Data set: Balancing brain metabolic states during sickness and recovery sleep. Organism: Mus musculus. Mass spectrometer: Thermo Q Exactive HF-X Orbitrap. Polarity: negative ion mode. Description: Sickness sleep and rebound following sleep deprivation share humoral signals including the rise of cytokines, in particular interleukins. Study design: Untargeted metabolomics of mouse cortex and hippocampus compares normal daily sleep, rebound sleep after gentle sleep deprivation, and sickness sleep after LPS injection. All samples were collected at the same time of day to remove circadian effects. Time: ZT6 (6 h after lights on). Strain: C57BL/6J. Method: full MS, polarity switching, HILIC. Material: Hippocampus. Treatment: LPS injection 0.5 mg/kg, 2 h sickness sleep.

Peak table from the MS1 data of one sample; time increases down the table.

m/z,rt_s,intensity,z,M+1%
194.9526,602,1.5e6,-,-
333.0589,602,1.2e6,-,-
294.9272,602,1.1e6,-,-
179.0365,602,9.0e5,-,-
322.0442,603,4.2e6,1,12
229.0116,603,4.1e6,1,6
420.0211,603,1.0e6,-,-
586.8540,603,8.4e5,-,-
99.0086,603,6.9e5,-,-
415.8450,603,6.6e5,-,-
165.0191,603,4.7e5,-,-
159.0297,603,3.6e5,-,-
169.0869,603,3.6e5,-,-
87.0086,604,2.2e6,-,-
125.0242,604,1.5e6,-,-
141.0191,604,7.5e5,-,-
113.0243,604,5.1e5,-,-
194.9688,605,1.3e6,-,-
194.9254,605,9.3e5,-,-
326.9884,605,8.8e5,-,-
202.9321,605,5.6e5,-,-
496.8627,605,5.0e5,-,-
272.9334,606,1.6e6,-,-
398.8857,606,1.3e6,-,-
96.9622,606,1.3e6,-,-
397.8894,606,4.2e5,-,-
416.8425,606,3.9e5,-,-
140.0116,607,4.6e6,-,-
156.9459,607,3.6e6,-,-
129.0919,607,2.8e6,-,-
610.7998,607,1.4e6,-,-
316.8686,607,1.2e6,-,-
176.9393,607,9.0e5,-,-
370.9100,607,7.7e5,-,-
298.8581,607,5.6e5,-,-
435.1186,607,4.4e5,-,-
416.8498,607,4.3e5,-,-
285.0186,607,4.0e5,-,-
266.9674,607,3.7e5,-,-
93.0344,608,4.5e6,-,-
121.0293,608,4.4e6,-,-
412.8819,608,8.1e5,-,-
394.8556,608,6.3e5,-,-
71.0137,608,5.7e5,-,-
92.0215,608,4.4e5,-,-
250.1447,608,4.1e5,-,-
219.1752,610,4.2e6,-,-
174.0406,610,3.9e6,-,-
334.8794,610,2.1e6,-,-
356.9991,610,2.0e6,1,8
216.9282,610,1.6e6,-,-
314.9052,610,1.1e6,-,-
275.0215,611,2.0e6,1,10
93.0012,611,1.1e6,-,-
261.0378,611,4.5e5,-,-
436.8276,611,3.6e5,-,-
237.9805,611,3.5e5,-,-
478.9214,611,3.4e5,-,-
87.0450,612,3.5e6,-,-
89.0243,612,3.0e6,-,-
230.9909,612,1.9e6,-,-
238.9768,612,1.1e6,-,-
71.0138,612,7.0e5,-,-
274.0251,612,4.6e5,-,-
219.1752,614,3.6e6,-,-
560.1402,614,1.4e6,1,19
231.1348,614,9.0e5,1,15
279.5662,614,3.6e5,-,-
84.0090,615,1.4e6,1,5
266.0879,615,3.8e5,-,-
143.1075,616,3.7e6,-,-
129.0919,616,2.6e6,-,-
135.0187,616,1.1e6,-,-
319.0368,616,4.4e5,-,-
135.0449,616,3.4e5,-,-
138.0195,617,3.7e6,-,-
221.0599,617,2.3e6,1,7
174.9468,617,1.1e6,-,-
133.0258,617,6.2e5,-,-
140.0116,619,1.4e6,-,-
189.0515,619,5.8e5,-,-
196.8946,620,3.6e6,-,-
254.9131,620,2.5e6,-,-
73.0294,620,2.5e6,-,-
168.9906,620,1.0e6,-,-
236.9025,620,9.9e5,-,-
387.0097,620,3.5e5,-,-
289.0328,621,1.8e6,1,9
207.0144,621,1.3e6,1,7
308.0572,621,7.1e5,-,-
205.0351,622,9.3e5,1,8
314.8800,622,4.1e5,-,-
197.8948,622,3.8e5,1,16
319.0432,623,2.4e6,1,9
166.9935,623,1.2e6,-,-
535.0371,623,5.8e5,1,18
417.0203,623,3.9e5,-,-
294.9152,623,3.2e5,-,-
87.0450,624,3.4e6,-,-
84.0090,624,1.5e6,-,-
265.1477,624,3.4e5,-,-
152.9861,625,8.0e5,-,-
282.0200,626,1.6e6,2,17
93.0012,626,8.4e5,-,-
685.0071,626,3.8e5,-,-
221.1181,628,4.0e5,-,-
180.5215,629,4.4e5,-,-
289.1151,629,3.8e5,-,-
241.0117,630,9.9e5,1,6
115.0763,631,5.0e6,-,-
78.9590,631,4.7e6,-,-
112.0515,631,2.5e6,-,-
84.0090,631,1.5e6,-,-
263.4751,631,4.0e5,-,-
121.0293,632,4.1e6,-,-
429.0873,632,2.7e6,1,10
180.5216,632,1.9e6,2,11
425.0805,632,6.9e5,1,14
527.9577,632,4.9e5,-,-
363.0477,632,4.0e5,-,-
426.0220,633,7.1e5,1,14
460.0275,634,1.3e6,-,-
538.0146,634,1.0e6,1,12
725.1095,634,8.1e5,1,26
536.0686,634,5.5e5,1,15
482.0094,634,4.4e5,-,-
138.0195,635,3.5e6,-,-
384.0325,635,4.3e5,-,-
219.1753,637,3.8e6,-,-
174.0407,637,3.1e6,-,-
174.9469,637,1.4e6,-,-
176.9357,637,1.3e6,-,-
170.9968,637,3.7e5,-,-
143.1076,638,3.5e6,-,-
241.0594,638,1.4e6,1,8
314.8896,638,8.4e5,-,-
622.0808,638,3.7e5,1,18
275.0884,639,2.4e6,1,15
274.8721,639,6.2e5,-,-
356.9992,641,3.7e6,1,8
143.1076,641,3.6e6,-,-
87.0450,641,3.4e6,-,-
275.0884,641,3.1e6,1,11
129.0920,641,2.6e6,-,-
116.9284,641,1.7e6,-,-
194.9057,641,1.6e6,-,-
416.9659,641,9.4e5,-,-
378.9810,641,5.3e5,-,-
519.0520,642,3.3e6,1,12
209.0301,642,2.2e6,1,7
358.9476,642,9.8e5,1,11
336.9996,642,8.4e5,-,-
313.0039,642,6.1e5,-,-
96.9601,642,5.2e5,-,-
281.0042,642,3.7e5,-,-
101.0607,643,4.1e6,-,-
138.0195,643,3.6e6,-,-
165.0404,643,2.9e6,1,5
112.0515,643,2.3e6,1,5
202.9879,643,4.8e5,-,-
147.0297,643,4.8e5,-,-
78.9590,645,4.2e6,-,-
401.0599,645,3.6e6,1,12
563.1131,645,3.1e6,1,17
96.0090,645,5.8e5,-,-
403.0082,645,5.1e5,-,-
434.9861,646,4.2e6,1,6
234.9233,646,1.3e6,-,-
489.0761,646,6.1e5,-,-
401.0508,646,4.9e5,-,-
402.0106,646,3.3e5,-,-
176.9605,647,3.9e6,-,-
87.0450,647,3.1e6,-,-
184.9855,647,2.5e6,-,-
726.7946,647,1.8e6,-,-
130.0326,647,1.0e6,-,-
448.8971,647,7.5e5,-,-
135.9449,647,7.1e5,-,-
182.9639,649,7.5e5,-,-
78.9564,649,6.7e5,-,-
86.9809,650,2.3e6,-,-
179.0559,650,2.2e6,-,-
86.9779,650,1.1e6,-,-
76.9796,650,8.8e5,-,-
201.4123,650,7.3e5,-,-
130.0953,650,3.2e5,-,-
548.8538,651,3.6e6,1,17
87.4762,651,3.6e6,-,-
790.8315,651,3.4e6,-,-
173.9488,651,3.2e6,-,-
131.7224,651,9.8e5,-,-
80.9632,651,8.7e5,-,-
158.1265,651,6.9e5,-,-
879.8162,651,6.4e5,-,-
238.9000,651,4.5e5,-,-
87.7311,652,4.9e6,-,-
87.7319,652,3.6e6,-,-
185.9413,652,2.8e6,-,-
407.8379,652,1.5e6,-,-
724.8179,652,9.1e5,-,-
